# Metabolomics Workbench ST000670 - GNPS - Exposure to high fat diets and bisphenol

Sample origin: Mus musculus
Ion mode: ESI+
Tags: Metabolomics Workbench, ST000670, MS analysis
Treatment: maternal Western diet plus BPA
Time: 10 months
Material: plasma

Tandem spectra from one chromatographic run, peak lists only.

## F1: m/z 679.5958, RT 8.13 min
59.0621 56
339.2858 4
453.3969 3
603.5593 4
603.5886 5
607.3929 3
614.5276 5
619.2018 3
621.5411 3
621.5962 4
659.5013 100
659.5538 2
659.6478 3
679.5965 78

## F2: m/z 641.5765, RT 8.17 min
265.2527 5
339.2962 4
340.2949 5
341.2962 6
342.3020 6
420.3524 2
550.6281 100
552.9524 3
603.5344 99
603.5853 4
603.6234 3
606.5434 14
641.5814 16

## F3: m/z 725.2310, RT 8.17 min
339.2894 8
340.2909 11
341.2930 11
342.3012 9
550.6292 100
603.5359 100
606.5264 21
606.5522 40
623.6333 9
641.5120 22
641.5664 17
641.5875 11
643.5266 26
725.2283 23

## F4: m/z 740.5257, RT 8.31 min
184.0726 9
282.2797 12
361.2728 7
369.3529 5
441.3795 3
467.3692 6
551.5032 3
593.5876 67
616.1802 5
622.6094 3
633.5199 4
640.6198 13
734.5907 100
740.5245 5

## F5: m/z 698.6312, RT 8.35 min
88.1121 17
301.1418 6
369.3532 5
413.2654 100
579.5303 3
583.5449 3
656.1697 3
657.1802 4
681.5656 2
698.6296 47

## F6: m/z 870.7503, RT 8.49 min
184.0715 5
649.5145 13
773.5081 11
812.6147 3
828.6902 4
832.5823 100

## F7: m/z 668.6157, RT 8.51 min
264.2679 15
282.2770 6
300.2873 3
354.3730 3
368.3237 3
605.6061 15
612.6067 6
623.6145 9
630.6177 36
633.5667 6
636.6245 33
648.6310 6
654.6345 100
668.6164 26

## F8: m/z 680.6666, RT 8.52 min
59.0615 17
495.2670 4
551.3224 2
607.3876 4
616.1735 6
617.1835 4
662.6415 3
663.4550 25
670.6102 100
676.6217 38
680.6636 85

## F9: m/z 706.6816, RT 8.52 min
59.0621 19
369.3554 1
495.2649 2
551.3329 2
607.3886 3
616.1744 1
630.6127 3
662.6397 1
663.4551 6
670.6080 13
676.6248 5
680.4865 1
680.6644 18
706.6810 100

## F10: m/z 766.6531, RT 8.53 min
369.3480 6
467.3716 16
493.3885 22
495.2702 4
577.5195 9
630.6203 4
663.4575 5
670.6070 8
676.6099 4
680.6666 9
706.6804 100
712.5922 4
712.6964 10
766.6531 77

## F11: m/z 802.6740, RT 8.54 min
184.0726 30
645.6203 6
786.5999 62
802.6709 100

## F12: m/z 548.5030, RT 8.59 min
107.0481 10
149.0216 40
149.0588 31
167.0309 9
167.0692 17
301.1380 11
369.3508 12
391.2848 37
413.2665 100
419.3525 44
436.3380 50
475.4120 66
531.4747 19
548.5010 27

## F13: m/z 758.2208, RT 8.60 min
184.0715 3
225.0419 1
239.0936 2
281.0506 3
299.0612 11
355.0696 4
359.0278 5
369.3510 2
415.0358 4
429.0873 7
503.1067 11
750.5571 3
750.6396 7
758.2223 100

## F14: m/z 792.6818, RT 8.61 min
88.1115 7
184.0712 7
493.3893 7
577.5231 3
603.5338 4
758.2177 25
758.5710 8
763.6273 100
764.1810 3
792.6738 52

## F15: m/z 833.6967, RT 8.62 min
184.0719 21
650.5222 7
763.6262 3
774.5115 4
792.6665 3
829.5563 3
829.7112 100
833.6926 22

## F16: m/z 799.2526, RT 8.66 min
59.0614 13
149.0229 8
150.0245 4
184.0727 9
369.3576 4
391.2820 20
392.2866 14
703.5638 37
739.3935 5
739.4847 4
739.5203 11
739.5620 40
739.6379 37
799.2488 100

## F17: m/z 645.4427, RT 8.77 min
250.2512 2
252.2681 2
264.2677 16
282.2792 2
345.1609 1
401.2227 1
439.2721 1
588.6108 1
589.3796 1
600.6069 4
618.6168 28
636.6293 4
643.3810 1
645.4428 100

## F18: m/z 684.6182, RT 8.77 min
252.2726 3
264.2675 5
282.2786 7
297.2827 3
300.2939 5
618.6113 6
618.6359 5
620.6421 4
632.6387 4
645.4415 100
650.6476 49
668.5618 3
668.6505 86
684.6214 70

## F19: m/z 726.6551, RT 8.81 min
88.1120 10
357.2029 8
358.2055 7
359.2161 2
369.3536 3
383.3120 3
439.3774 2
467.4090 6
495.4406 8
656.5815 11
661.5355 100
661.6164 4

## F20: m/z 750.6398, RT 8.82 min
88.1114 3
357.2032 3
358.2076 2
369.3510 12
370.3569 1
656.5849 1
661.5376 5
705.4982 2
709.3625 4
725.5731 1
726.5494 44
726.6371 17
727.5571 8
750.6368 100

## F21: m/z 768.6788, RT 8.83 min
88.1129 7
184.0727 6
282.2771 3
389.3064 3
467.3725 9
495.4019 6
579.5344 7
750.5589 4
750.6439 4
763.6261 100
768.6777 56

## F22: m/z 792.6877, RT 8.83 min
88.1115 26
184.0719 4
282.2778 2
310.3077 5
385.2734 3
389.3012 2
467.3705 8
495.4014 5
579.5342 6
763.6268 15
768.5793 12
768.6725 37
790.1329 2
792.6824 100

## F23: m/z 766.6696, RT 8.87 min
88.1120 15
184.0717 9
725.5494 10
761.5916 100
766.6693 65

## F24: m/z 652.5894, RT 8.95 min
252.2680 5
264.2676 55
265.2706 21
266.2741 8
282.2786 7
283.2804 4
614.6204 6
616.6289 10
632.6312 46
633.6321 3
634.6392 100
650.6440 4
652.5903 15

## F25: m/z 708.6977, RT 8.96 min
59.0617 15
632.6304 3
672.6261 100
708.6973 97

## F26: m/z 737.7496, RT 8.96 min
88.1124 32
264.2673 4
383.3662 2
384.3693 2
579.5322 1
614.6263 1
632.6321 17
650.6422 7
672.6242 4
702.5787 1
708.6024 2
708.6953 30
720.5891 1
737.7485 100

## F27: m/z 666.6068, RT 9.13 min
252.2658 1
264.2676 9
265.2707 2
282.2795 2
369.3531 2
616.6346 1
628.6377 3
630.6403 1
646.6481 20
647.5425 1
648.6556 13
664.4811 1
664.6615 3
666.6041 100

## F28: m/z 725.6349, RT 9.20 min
59.0615 7
335.1212 3
370.3524 3
413.2634 2
689.5687 100
689.6534 4
725.6390 36

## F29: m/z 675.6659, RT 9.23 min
360.3520 65
640.6277 100
658.6404 4
675.6663 17

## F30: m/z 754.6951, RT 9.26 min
88.1120 9
184.0707 10
369.3503 9
370.3572 7
613.5521 10
680.6163 30
695.5673 6
696.5782 7
732.5493 81
732.6279 24
732.7009 100
733.5608 8
737.5922 8
754.6963 52
